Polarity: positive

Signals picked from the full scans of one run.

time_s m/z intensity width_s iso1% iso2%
916 496.493 3.9e1 3 - -
916 670.623 2.4e1 9 - -
916 101.963 1.8e1 4 - -
916 518.471 1.7e1 4 - -
916 182.965 6.1e1 13 - -
916 596.619 2.5e1 4 - -
916 543.196 2.5e1 7 - -
916 663.647 2.0e1 8 - -
916 156.989 1.9e1 5 - -
916 688.672 1.8e1 5 - -
916 615.570 1.5e1 5 - -
916 699.655 8.1e0 4 - -
917 590.569 3.8e1 4 - -
917 526.533 3.3e1 3 - -
917 556.443 1.5e1 3 - -
917 534.502 4.7e1 21 - -
917 540.536 3.8e1 4 - -
917 636.629 3.6e1 10 - -
917 635.623 2.9e1 11 - -
917 478.433 1.7e1 4 - -
917 124.971 1.6e1 5 - -
917 378.343 9.1e0 3 - -
918 566.565 5.4e1 13 - -
918 564.543 5.1e1 14 - -
918 634.627 3.8e1 5 - -
918 520.477 3.5e1 8 - -
918 561.522 3.0e1 3 - -
918 110.018 2.5e1 31 - -
918 553.559 2.4e1 5 - -
918 167.987 1.6e1 9 - -
918 357.265 1.6e1 5 - -
918 705.700 1.1e1 3 - -
918 568.568 4.6e1 3 - -
918 605.587 2.5e1 10 - -
918 518.462 1.6e1 6 - -
918 499.498 1.3e1 6 - -
918 465.257 1.2e1 3 - -
918 663.454 1.1e1 4 - -
919 559.130 3.1e1 4 - -
919 607.585 2.7e1 3 - -
919 103.956 2.1e1 14 - -
919 339.340 9.7e0 8 - -
919 186.980 5.7e1 30 - -
919 562.535 4.4e1 6 - -
919 453.791 3.7e1 6 - -
919 470.471 2.4e1 7 - -
919 113.513 1.5e1 7 - -
919 701.672 9.1e0 5 - -
920 604.586 5.1e1 6 - -
920 582.212 3.5e1 5 - -
920 314.276 3.4e1 11 - -
920 146.984 2.9e1 4 - -
920 543.207 2.5e1 7 - -
920 623.638 2.5e1 5 - -
920 513.529 1.6e1 6 - -
920 512.403 9.1e0 4 - -
920 284.910 4.8e1 7 - -
920 634.620 4.6e1 3 - -
920 565.545 3.4e1 9 - -
920 624.628 3.3e1 6 - -
920 619.612 2.5e1 3 - -
920 401.288 2.0e1 8 - -
920 643.583 1.7e1 4 - -
920 641.138 1.3e1 5 - -
921 549.515 3.1e1 3 - -
921 631.589 2.6e1 5 - -
921 182.187 1.7e1 9 - -
921 639.667 1.3e1 6 - -
921 270.282 1.2e1 3 - -
921 223.991 5.0e1 8 - -
921 582.580 4.1e1 5 - -
921 546.504 3.8e1 9 - -
921 525.509 2.8e1 4 - -
921 675.651 2.5e1 11 - -
921 587.533 1.8e1 4 - -
921 137.969 1.4e1 4 - -
921 542.449 1.4e1 4 - -
921 530.364 1.2e1 3 - -
922 496.478 4.8e1 7 42 -
922 616.576 3.8e1 13 - -
922 603.561 3.0e1 5 - -
922 597.611 2.2e1 5 - -
922 450.386 2.1e1 5 - -
922 545.475 2.0e1 5 - -
922 710.643 1.1e1 5 - -
922 521.486 1.9e1 6 - -
923 526.535 4.5e1 3 - -
923 646.632 4.3e1 7 - -
923 610.621 3.7e1 5 - -
923 577.551 2.7e1 11 - -
923 146.982 2.6e1 6 - -
923 535.492 2.5e1 7 - -
923 611.650 1.9e1 5 - -
923 538.525 5.8e1 14 - -
923 510.494 4.7e1 6 54 -
923 568.581 4.5e1 4 - -
923 662.655 4.2e1 13 - -
923 480.447 2.5e1 6 - -
923 256.906 2.1e1 4 - -
923 449.262 1.6e1 10 - -
923 136.021 1.1e1 6 - -
923 465.266 9.1e0 4 - -
924 550.541 6.1e1 6 - -
924 101.509 4.7e1 12 - -
924 482.467 3.0e1 6 - -
924 117.963 2.5e1 14 - -
924 587.522 2.1e1 5 - -
924 182.192 2.1e1 12 - -
924 244.888 1.9e1 6 - -
924 691.688 1.3e1 7 - -
924 537.516 3.4e1 7 - -
924 672.639 2.6e1 9 - -
924 605.586 2.6e1 3 - -
924 645.602 2.5e1 8 - -
924 651.665 2.1e1 6 - -
924 113.519 1.7e1 13 - -
924 494.806 1.6e1 7 - -
924 131.533 1.0e1 3 - -
925 634.615 4.3e1 6 - -
925 664.658 3.8e1 7 - -
925 658.623 3.5e1 9 - -
925 567.565 3.4e1 8 - -
925 563.536 2.9e1 9 - -
925 553.548 2.8e1 11 - -
925 597.620 2.3e1 5 - -
925 113.962 2.0e1 4 - -
925 663.652 1.8e1 3 - -
925 632.611 5.1e1 18 - -
925 548.518 4.8e1 17 - -
925 560.514 3.7e1 10 - -
925 506.485 3.1e1 6 - -
925 532.486 3.1e1 8 - -
925 642.609 2.9e1 4 - -
925 575.531 2.8e1 4 - -
925 688.655 2.7e1 6 - -
925 589.548 2.4e1 6 - -
925 625.664 2.2e1 6 - -
925 708.711 1.3e1 5 - -
925 102.127 1.2e1 8 - -
926 101.010 4.2e1 33 - -
926 579.573 3.2e1 3 - -
926 591.559 3.0e1 7 - -
926 413.332 2.2e1 4 - -
926 136.026 1.9e1 9 - -
926 618.595 4.9e1 23 - -
926 512.515 3.9e1 16 - -
926 542.569 2.5e1 10 - -
926 715.191 2.1e1 5 - -
926 500.517 1.9e1 8 - -
927 562.527 6.2e1 15 51 -
927 690.695 2.9e1 5 - -
927 513.516 2.3e1 4 - -
927 509.485 1.7e1 4 - -
927 145.959 4.7e1 4 - -
927 546.497 3.9e1 3 - -
927 660.646 3.7e1 5 - -
927 142.990 3.5e1 4 - -
927 633.607 2.5e1 6 - -
927 641.588 2.2e1 4 - -
927 495.475 1.5e1 4 - -
928 636.632 6.0e1 10 - -
928 540.543 5.1e1 7 - -
928 596.596 4.6e1 6 - -
928 656.608 3.1e1 4 - -
928 621.610 3.1e1 6 - -
928 114.016 2.1e1 14 - -
928 612.634 1.9e1 3 - -
928 522.509 5.1e1 12 - -
928 510.508 4.6e1 7 - -
928 508.488 4.4e1 23 - -
928 574.525 4.3e1 7 - -
928 676.661 3.9e1 3 - -
928 646.619 3.8e1 6 - -
928 581.576 2.8e1 8 - -
928 497.481 2.4e1 4 - -
928 508.277 2.1e1 4 - -
928 424.369 1.9e1 5 - -
928 167.993 1.6e1 4 - -
929 554.561 5.9e1 10 - -
929 186.984 4.9e1 11 - -
929 616.585 3.6e1 5 - -
929 498.499 3.2e1 5 - -
929 591.577 2.8e1 4 - -
929 518.470 2.5e1 14 - -
929 702.690 2.5e1 6 - -
929 573.517 2.2e1 4 - -
929 147.947 1.1e1 4 - -
930 590.556 5.6e1 12 - -
930 182.962 4.7e1 6 - -
930 565.552 3.8e1 8 - -
930 512.523 3.7e1 6 - -
930 575.530 3.2e1 13 - -
930 532.478 2.8e1 5 - -
930 689.651 2.2e1 6 - -
930 626.648 1.6e1 6 - -
930 928.241 1.3e1 5 - -
930 105.956 1.1e1 8 - -
930 662.648 3.8e1 4 - -
930 138.977 2.6e1 6 - -
931 540.550 5.2e1 6 - -
931 588.541 4.2e1 4 - -
931 245.882 3.9e1 5 - -
931 496.484 3.3e1 3 - -
931 635.618 2.9e1 3 - -
931 511.498 2.4e1 6 - -
931 680.673 2.2e1 5 - -
931 407.333 9.1e0 3 - -
931 524.519 6.3e1 8 - -
931 623.631 4.0e1 5 - -
931 577.546 4.0e1 5 - -
931 616.575 3.9e1 5 - -
931 603.565 3.6e1 7 - -
931 100.959 2.7e1 9 - -
931 927.234 2.0e1 8 - -
931 505.446 1.7e1 5 - -
931 730.721 1.6e1 5 - -
931 336.315 1.4e1 7 - -
931 113.967 1.3e1 4 - -
931 171.149 7.1e0 5 - -
932 610.621 4.7e1 3 - -
932 579.561 3.9e1 5 - -
932 630.601 3.5e1 16 - -
932 626.572 3.4e1 4 - -
932 539.543 3.3e1 9 - -
932 586.531 3.1e1 4 - -
932 547.496 2.5e1 9 - -
932 654.585 1.9e1 3 - -
932 615.553 1.7e1 4 - -
932 110.020 1.7e1 16 - -
932 649.647 3.3e1 7 - -
932 587.534 2.1e1 8 - -
932 509.491 1.9e1 4 - -
932 485.284 1.8e1 7 - -
932 507.474 1.7e1 4 - -
932 533.497 1.5e1 4 - -
932 643.610 1.4e1 4 - -
933 576.539 5.6e1 8 - -
933 582.608 4.2e1 5 - -
933 609.613 3.5e1 3 - -
933 677.672 2.2e1 11 - -
933 615.564 2.0e1 7 - -
933 124.966 1.2e1 6 - -
933 574.534 6.1e1 5 - -
933 602.558 5.2e1 9 - -
933 182.965 5.2e1 8 - -
933 646.629 3.9e1 6 - -
933 700.657 2.7e1 5 - -
934 539.535 4.0e1 8 - -
934 563.534 3.4e1 4 - -
934 513.527 2.0e1 6 - -
934 507.268 5.9e1 7 - -
934 510.499 4.8e1 5 - -
934 621.607 4.1e1 6 - -
934 649.636 2.8e1 5 - -
934 640.587 2.7e1 7 - -
934 692.705 2.7e1 6 - -
935 634.617 5.6e1 4 - -
935 142.991 3.3e1 9 - -
935 625.647 2.3e1 3 - -
935 486.490 2.3e1 3 - -
935 561.504 1.8e1 3 - -
935 562.535 5.7e1 5 - -
935 548.517 5.5e1 16 - -
935 551.539 4.1e1 17 - -
935 678.683 3.8e1 12 - -
935 715.218 1.5e1 5 - -
935 413.266 1.5e1 5 - -
935 699.640 1.2e1 8 - -
935 228.198 1.1e1 10 - -
936 608.612 6.0e1 6 - -
936 567.562 3.8e1 5 - -
936 644.605 4.2e1 7 - -
936 652.660 3.5e1 10 - -
936 635.614 3.4e1 5 - -
936 165.991 3.0e1 15 - -
936 665.674 2.5e1 4 - -
936 643.581 2.2e1 4 - -
936 492.463 2.2e1 4 - -
936 401.293 1.9e1 6 - -
936 241.893 1.3e1 4 - -
937 574.544 4.6e1 3 - -
937 565.538 3.9e1 5 - -
937 146.980 3.5e1 18 - -
937 660.645 3.5e1 4 - -
937 541.561 2.6e1 4 - -
937 284.910 2.5e1 3 - -
937 105.955 1.8e1 7 - -
937 102.094 1.3e1 7 - -
937 636.639 6.0e1 7 - -
937 524.510 5.4e1 3 - -
937 573.510 2.3e1 4 - -
937 696.652 2.1e1 4 - -
937 117.958 1.2e1 4 - -
938 562.529 6.2e1 11 - -
938 604.581 5.9e1 8 - -
938 112.518 5.8e1 19 - -
938 652.653 5.2e1 4 - -
938 466.429 2.8e1 6 - -
938 543.445 1.3e1 5 - -
938 650.652 5.1e1 19 - -
938 534.497 5.0e1 6 - -
938 156.993 1.3e1 6 - -
938 523.261 9.1e0 6 - -
939 522.497 5.5e1 2 - -
939 520.485 4.5e1 6 - -
939 686.656 2.5e1 8 - -
939 453.788 2.0e1 6 - -
939 500.523 1.8e1 3 - -
939 487.355 1.7e1 5 - -
939 137.968 1.0e1 3 - -
939 638.638 4.8e1 5 - -
939 495.461 1.7e1 3 - -
939 380.335 1.7e1 4 - -
940 532.479 3.2e1 8 - -
940 544.495 1.8e1 3 - -
940 586.524 3.9e1 7 - -
940 635.631 3.8e1 4 - -
940 619.602 3.8e1 10 - -
940 549.520 3.3e1 6 - -
940 628.580 3.3e1 10 - -
940 603.573 3.2e1 3 - -
940 677.665 2.9e1 4 - -
940 138.980 2.6e1 11 - -
940 484.485 2.6e1 5 - -
940 527.535 2.3e1 15 - -
940 545.483 1.6e1 5 - -
940 456.453 1.5e1 4 - -
941 429.408 6.0e1 3 - -
941 618.604 5.8e1 10 - -
941 662.661 4.9e1 8 - -
941 494.463 3.6e1 4 - -
941 617.581 3.3e1 6 - -
941 484.403 3.0e1 4 - -
941 645.600 2.7e1 7 - -
941 541.559 2.4e1 2 - -
941 716.188 1.5e1 6 - -
941 692.666 3.9e1 5 - -
941 688.663 3.6e1 12 - -
941 546.496 3.6e1 7 - -
941 647.629 3.3e1 10 - -
941 656.602 3.0e1 4 - -
941 598.633 2.5e1 6 - -
941 486.505 1.6e1 5 - -
941 653.578 1.3e1 4 - -
941 413.269 1.3e1 4 - -
941 102.507 1.0e1 11 - -
941 256.919 9.1e0 5 - -
942 588.542 4.9e1 4 - -
942 664.672 4.4e1 11 - -
942 674.653 3.8e1 19 - -
942 401.285 1.8e1 5 - -
942 540.547 6.3e1 12 - -
942 526.531 4.9e1 14 - -
942 512.514 4.6e1 14 - -
942 595.593 4.3e1 9 - -
942 605.578 3.7e1 7 - -
942 555.558 3.4e1 8 - -
942 136.022 1.9e1 19 - -
942 100.959 1.6e1 7 - -
943 555.569 2.9e1 11 - -
943 601.558 2.7e1 6 - -
943 679.650 2.2e1 5 - -
943 505.461 1.3e1 3 - -
943 623.616 4.7e1 6 - -
943 676.669 4.1e1 15 - -
943 245.879 3.1e1 7 - -
943 633.608 3.1e1 9 - -
943 668.627 2.5e1 3 - -
943 117.961 1.3e1 5 - -
944 662.643 4.7e1 3 - -
944 630.589 4.5e1 10 - -
944 624.640 6.1e1 6 - -
944 618.590 5.9e1 9 - -
944 496.482 4.6e1 2 - -
944 182.965 4.6e1 17 - -
944 630.599 4.4e1 6 - -
944 186.980 3.3e1 5 - -
944 584.608 2.7e1 6 - -
945 313.266 3.1e1 5 - -
945 528.544 2.8e1 7 - -
945 597.610 2.6e1 8 - -
945 530.457 1.4e1 6 - -
945 636.634 6.3e1 6 - -
945 642.590 3.9e1 11 - -
945 542.556 2.7e1 9 - -
945 486.507 1.4e1 5 - -
946 662.659 5.1e1 5 - -
946 534.499 4.3e1 5 - -
946 678.672 4.0e1 4 - -
946 407.335 3.1e1 6 - -
946 182.194 2.9e1 4 - -
946 677.678 2.2e1 5 - -
946 553.549 5.1e1 14 - -
946 595.604 3.8e1 8 - -
946 549.514 3.1e1 5 - -
946 639.656 2.9e1 4 - -
946 103.955 2.1e1 4 - -
947 596.593 5.7e1 8 - -
947 582.588 5.6e1 8 - -
947 600.539 4.6e1 4 - -
